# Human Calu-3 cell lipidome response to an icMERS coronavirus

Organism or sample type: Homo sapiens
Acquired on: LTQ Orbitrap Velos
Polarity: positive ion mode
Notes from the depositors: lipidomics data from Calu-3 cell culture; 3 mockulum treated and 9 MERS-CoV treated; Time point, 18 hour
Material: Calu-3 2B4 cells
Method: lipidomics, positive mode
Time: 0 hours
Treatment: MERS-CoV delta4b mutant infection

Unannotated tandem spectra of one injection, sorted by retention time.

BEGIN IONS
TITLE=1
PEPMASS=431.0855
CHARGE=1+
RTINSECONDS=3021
341.0397 170
342.0609 155
343.0525 999
359.0508 32
361.0221 196
END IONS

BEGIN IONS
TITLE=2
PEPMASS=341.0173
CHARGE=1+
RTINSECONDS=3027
95.0235 32
123.1582 34
267.2899 58
285.2699 79
323.3736 56
325.0503 999
326.0280 130
327.1061 57
END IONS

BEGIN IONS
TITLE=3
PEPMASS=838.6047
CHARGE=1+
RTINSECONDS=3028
627.5696 139
651.5949 100
652.6202 154
653.5873 999
697.5109 67
END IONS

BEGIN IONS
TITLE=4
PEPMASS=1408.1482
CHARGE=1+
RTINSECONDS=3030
686.6506 37
703.7081 912
704.6655 999
705.6321 166
717.6978 36
718.6785 39
886.7583 577
887.7211 720
888.6876 162
END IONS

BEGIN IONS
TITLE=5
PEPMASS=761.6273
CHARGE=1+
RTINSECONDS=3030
184.0385 999
185.1004 145
576.6243 122
633.5890 32
702.5150 74
703.6877 59
744.5270 42
753.1923 41
END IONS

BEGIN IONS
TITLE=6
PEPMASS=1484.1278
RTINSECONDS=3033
703.6837 546
704.6981 422
780.6281 954
781.6659 904
794.6628 90
795.6559 88
963.7068 849
964.7318 999
END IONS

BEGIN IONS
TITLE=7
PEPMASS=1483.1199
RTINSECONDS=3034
685.7742 31
703.7039 517
717.8208 31
780.6664 900
794.7310 65
963.7468 999
END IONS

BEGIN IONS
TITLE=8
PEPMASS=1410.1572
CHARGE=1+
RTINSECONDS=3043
687.7930 32
703.6652 434
704.7069 999
705.6825 983
706.6650 518
707.7096 74
718.7161 32
719.7112 52
720.6461 34
886.8744 162
887.7598 431
888.7689 735
889.7493 598
890.7148 95
END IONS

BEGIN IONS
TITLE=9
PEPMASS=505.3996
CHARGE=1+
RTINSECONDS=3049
123.0385 47
183.9143 49
213.2579 30
221.2281 75
247.2428 31
251.2041 132
259.9823 31
262.2970 42
263.3244 79
264.2582 42
266.3039 82
270.3297 130
319.2229 46
335.3898 34
341.3137 52
377.4545 34
379.4545 73
427.4888 105
432.5160 216
437.4970 42
446.4916 51
447.4496 79
449.3199 74
460.6717 37
477.6811 73
487.4035 928
488.5252 999
497.1500 446
END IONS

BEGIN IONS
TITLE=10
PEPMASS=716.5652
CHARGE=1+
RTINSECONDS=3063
184.0143 530
536.6095 164
554.5781 37
575.5499 171
698.6158 999
699.4525 84
END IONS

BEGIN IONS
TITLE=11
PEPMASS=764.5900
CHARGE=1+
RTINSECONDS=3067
184.0366 67
577.6243 36
578.6222 52
579.5897 256
623.5416 671
666.5510 70
706.5725 999
END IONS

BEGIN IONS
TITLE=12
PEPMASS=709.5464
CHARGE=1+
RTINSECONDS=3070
124.9997 57
184.0733 999
185.0768 316
186.0776 222
END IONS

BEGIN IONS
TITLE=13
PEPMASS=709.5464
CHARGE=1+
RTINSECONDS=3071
184.0103 999
184.9971 367
186.0089 202
END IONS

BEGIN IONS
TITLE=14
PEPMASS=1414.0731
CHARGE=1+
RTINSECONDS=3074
706.7070 928
707.6227 999
708.5841 167
720.6355 132
721.6498 150
889.6886 47
890.7010 72
1354.0878 41
END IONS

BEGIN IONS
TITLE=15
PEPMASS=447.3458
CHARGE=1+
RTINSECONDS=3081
85.0310 203
99.0450 174
141.0067 802
148.9847 70
289.0765 999
307.1803 329
431.1957 32
END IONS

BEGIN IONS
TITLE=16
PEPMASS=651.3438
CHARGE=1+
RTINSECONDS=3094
277.3102 101
295.2192 999
321.9998 556
341.2942 97
632.9262 78
633.7277 226
634.3469 918
END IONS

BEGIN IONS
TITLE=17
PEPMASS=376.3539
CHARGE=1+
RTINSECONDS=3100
81.0147 64
97.0224 68
99.1114 58
137.9796 77
142.1140 74
150.0158 124
152.9715 99
167.1739 95
179.0377 65
197.1756 100
243.2058 57
246.2395 118
264.2799 183
269.2184 113
271.2047 231
276.0437 160
278.2630 76
280.2504 204
281.2401 59
285.2254 92
288.0715 69
293.2486 133
295.0274 92
301.3496 69
302.1634 236
304.9460 60
312.8855 62
316.3022 446
318.1223 181
331.3206 179
332.2924 94
335.1302 60
344.1187 58
348.3771 91
358.3112 999
359.3537 686
END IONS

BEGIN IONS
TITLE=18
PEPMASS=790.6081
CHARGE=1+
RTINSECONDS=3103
184.0142 426
603.6122 85
604.6960 156
605.6533 948
649.6059 595
692.6442 111
730.6530 36
731.7313 71
732.6663 999
772.5457 66
END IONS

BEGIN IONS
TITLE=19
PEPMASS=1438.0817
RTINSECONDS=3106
706.6348 937
720.6521 133
732.6460 999
746.6627 137
889.6693 55
915.7228 56
1379.1472 56
END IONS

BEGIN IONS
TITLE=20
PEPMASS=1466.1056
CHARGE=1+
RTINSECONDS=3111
732.6665 845
733.6688 999
734.6612 216
746.6234 127
747.7633 141
748.7020 36
915.7209 54
916.7615 77
1406.1976 43
END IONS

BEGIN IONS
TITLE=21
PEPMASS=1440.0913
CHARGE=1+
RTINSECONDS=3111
706.6683 827
707.6465 898
708.6427 148
720.6615 112
721.6588 133
732.6869 856
733.6421 999
734.6263 170
746.6823 116
747.6942 149
889.6793 46
890.7006 54
915.7241 50
916.7196 66
1380.1166 77
1381.1354 33
END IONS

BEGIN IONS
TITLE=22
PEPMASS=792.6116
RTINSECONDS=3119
146.9816 154
184.0733 999
185.0773 69
587.5015 76
609.4845 238
651.5269 46
733.4789 122
END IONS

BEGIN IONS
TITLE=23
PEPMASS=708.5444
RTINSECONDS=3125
184.0733 999
185.0770 262
186.0774 125
END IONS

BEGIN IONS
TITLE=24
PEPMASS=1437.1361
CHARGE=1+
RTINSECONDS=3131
705.6730 649
719.7867 35
732.6611 999
746.6774 88
915.7102 899
916.6233 42
END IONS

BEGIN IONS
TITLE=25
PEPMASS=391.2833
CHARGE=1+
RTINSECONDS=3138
71.0609 130
113.0678 305
148.9524 999
166.9815 203
261.2232 104
279.1377 959
373.4413 91
END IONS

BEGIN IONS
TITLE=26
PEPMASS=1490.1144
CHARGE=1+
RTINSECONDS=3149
732.6380 957
746.6512 143
758.6274 999
772.6519 145
915.7419 48
941.6600 60
1431.1182 62
END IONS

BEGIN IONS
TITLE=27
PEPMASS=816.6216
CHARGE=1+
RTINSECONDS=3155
183.9216 269
629.6320 100
630.7833 182
631.6185 999
633.5547 46
675.6932 54
718.5905 100
757.4252 178
758.6196 304
798.6608 61
799.6865 77
END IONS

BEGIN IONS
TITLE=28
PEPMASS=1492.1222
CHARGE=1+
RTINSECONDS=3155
93.0712 34
98.9826 41
124.9993 116
156.0999 35
158.1357 31
184.0732 999
185.0765 100
198.8929 36
340.6630 36
376.0821 36
425.1240 34
481.1240 41
566.0051 45
610.7036 32
658.1625 60
766.8118 48
796.5965 38
830.2229 35
1028.5216 36
1168.6848 30
1168.7703 31
1273.3003 38
1306.4147 36
END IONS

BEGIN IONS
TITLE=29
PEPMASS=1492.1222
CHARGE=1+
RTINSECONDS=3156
732.6252 751
733.6074 840
734.6478 209
746.6649 99
747.6715 103
758.6290 748
759.6417 999
760.6245 285
772.6888 87
773.6525 128
774.7135 37
915.7295 42
916.8273 61
941.7968 49
942.7821 65
1432.1313 50
1433.0920 72
END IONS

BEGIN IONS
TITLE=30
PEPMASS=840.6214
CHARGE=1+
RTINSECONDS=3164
629.6417 53
641.7555 36
653.6550 98
654.6859 188
655.7172 999
782.7439 747
END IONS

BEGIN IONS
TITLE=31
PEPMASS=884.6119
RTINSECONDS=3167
184.0205 242
227.2204 88
283.3112 105
310.1259 60
324.0969 234
476.4366 129
505.3522 67
599.3859 215
602.1123 231
605.0899 78
625.7709 69
627.6274 125
628.3248 108
629.6238 146
630.3850 303
675.3756 164
684.5817 59
690.6827 348
699.6262 64
703.6019 168
742.5084 226
755.4773 77
757.1268 88
758.7580 117
761.6429 74
769.8772 76
782.8571 79
784.1289 88
797.7723 184
814.8068 84
824.5726 999
825.7238 138
830.2844 62
850.9471 115
852.8908 70
866.8679 825
END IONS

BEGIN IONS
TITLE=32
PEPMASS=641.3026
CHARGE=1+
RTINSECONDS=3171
249.2468 50
267.2671 756
340.0566 321
622.8438 59
624.2849 999
END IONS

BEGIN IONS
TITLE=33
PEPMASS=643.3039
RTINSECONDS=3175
267.2176 389
268.2626 162
269.2831 174
340.0357 67
341.0113 60
342.0013 108
626.1882 999
END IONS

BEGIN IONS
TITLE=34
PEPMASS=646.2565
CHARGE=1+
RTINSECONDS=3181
184.1444 44
227.2723 76
244.2712 41
258.1951 43
282.1915 49
299.2028 74
307.3678 93
340.0549 129
343.1830 131
344.1044 96
362.4208 43
363.4244 65
364.2998 69
372.4514 78
398.4566 51
418.2070 43
438.4590 124
470.5323 68
523.5986 56
535.1116 54
570.6862 111
572.5449 39
583.7456 86
585.6677 127
588.6894 73
589.7006 143
590.5803 106
593.7154 64
599.8173 212
600.7201 118
602.9685 60
611.8004 155
618.6258 47
627.7731 516
628.6804 999
629.5526 445
END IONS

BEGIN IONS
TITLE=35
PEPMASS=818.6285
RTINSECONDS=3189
183.9684 439
227.1357 47
451.4887 31
478.5420 57
552.4429 31
591.6875 39
605.5518 241
606.6470 173
607.6865 875
619.5827 41
633.6672 953
635.7856 241
644.9442 39
649.6890 609
677.6622 148
686.7115 33
718.7033 34
720.4095 280
747.6283 46
759.4982 999
760.6865 856
769.5995 47
780.6719 114
786.7651 81
789.9692 73
797.1011 34
800.7490 187
801.7304 116
END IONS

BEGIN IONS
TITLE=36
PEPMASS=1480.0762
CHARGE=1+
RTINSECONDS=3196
720.6375 779
721.6569 873
722.6542 290
733.7529 30
734.6937 111
735.6386 209
736.7981 62
758.6880 809
759.6635 999
760.6395 392
772.8137 127
773.7210 197
774.7402 92
844.7084 40
903.7184 54
904.7494 95
905.8011 33
941.8070 36
942.7396 80
943.8302 54
1420.1250 61
1421.2100 85
END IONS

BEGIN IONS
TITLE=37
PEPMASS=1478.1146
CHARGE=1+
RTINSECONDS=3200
720.6274 855
734.6570 114
758.6924 999
772.6674 133
903.7203 53
941.7910 54
1419.2433 71
END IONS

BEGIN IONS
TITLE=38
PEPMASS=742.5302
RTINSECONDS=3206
146.9818 222
184.0734 999
313.2738 78
314.2773 107
315.2801 54
537.4879 120
559.4694 210
600.5070 50
601.5103 390
683.4625 137
742.5353 80
END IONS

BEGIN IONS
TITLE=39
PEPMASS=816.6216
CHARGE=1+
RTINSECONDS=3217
124.9998 40
184.0734 999
605.5531 135
631.5652 129
718.4871 126
757.5060 33
END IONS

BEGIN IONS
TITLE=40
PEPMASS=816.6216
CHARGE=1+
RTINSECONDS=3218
184.0939 75
605.6609 483
617.7782 33
629.6223 69
630.8809 103
631.6678 999
675.6577 257
718.6172 120
757.6718 162
758.6985 144
END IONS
